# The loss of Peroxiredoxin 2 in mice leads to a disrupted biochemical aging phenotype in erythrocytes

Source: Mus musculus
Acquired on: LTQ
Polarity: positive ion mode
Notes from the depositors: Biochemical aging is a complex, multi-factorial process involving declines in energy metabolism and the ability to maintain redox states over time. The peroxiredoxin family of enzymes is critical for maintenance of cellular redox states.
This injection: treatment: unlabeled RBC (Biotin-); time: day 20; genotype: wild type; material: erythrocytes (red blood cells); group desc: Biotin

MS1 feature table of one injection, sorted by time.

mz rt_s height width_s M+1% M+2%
902.8 333 2.8e4 3 - -
627.3 333 2.7e4 3 - -
693.5 333 2.3e4 4 - -
896.4 333 2.2e4 2 - -
793.3 333 1.9e4 2 - -
499.4 333 1.6e4 4 - -
538.2 333 1.4e4 3 - -
742.5 333 8.0e4 2 41 -
334.9 333 6.6e4 2 - -
378.4 333 5.9e4 2 - -
791.6 333 4.8e4 4 - -
244.2 333 3.9e4 2 - -
461.4 333 3.5e4 4 - -
820.7 333 3.5e4 4 - -
616.6 333 3.1e4 3 - -
512.4 333 2.9e4 3 - -
551.6 333 2.7e4 3 - -
860.5 333 2.6e4 3 - -
876.5 333 2.6e4 6 - -
348.3 333 2.3e4 7 - -
215.2 333 2.3e4 7 - -
586.2 333 2.2e4 7 - -
400.2 333 2.2e4 6 - -
572.3 333 2.1e4 5 - -
800.3 333 2.0e4 6 - -
137.2 333 1.8e4 2 - -
227.2 333 1.7e4 3 - -
885.3 333 1.3e4 3 - -
622.2 333 7.8e4 3 - -
357.2 333 6.3e4 3 - -
724.3 333 6.2e4 4 - -
339.3 333 5.3e4 2 - -
747.6 333 4.6e4 6 - -
365.5 333 3.8e4 2 - -
848.6 333 3.4e4 4 - -
708.2 333 3.1e4 4 - -
694.2 333 2.8e4 4 - -
268.3 333 2.7e4 2 - -
606.5 333 2.6e4 6 - -
638.6 333 2.5e4 4 - -
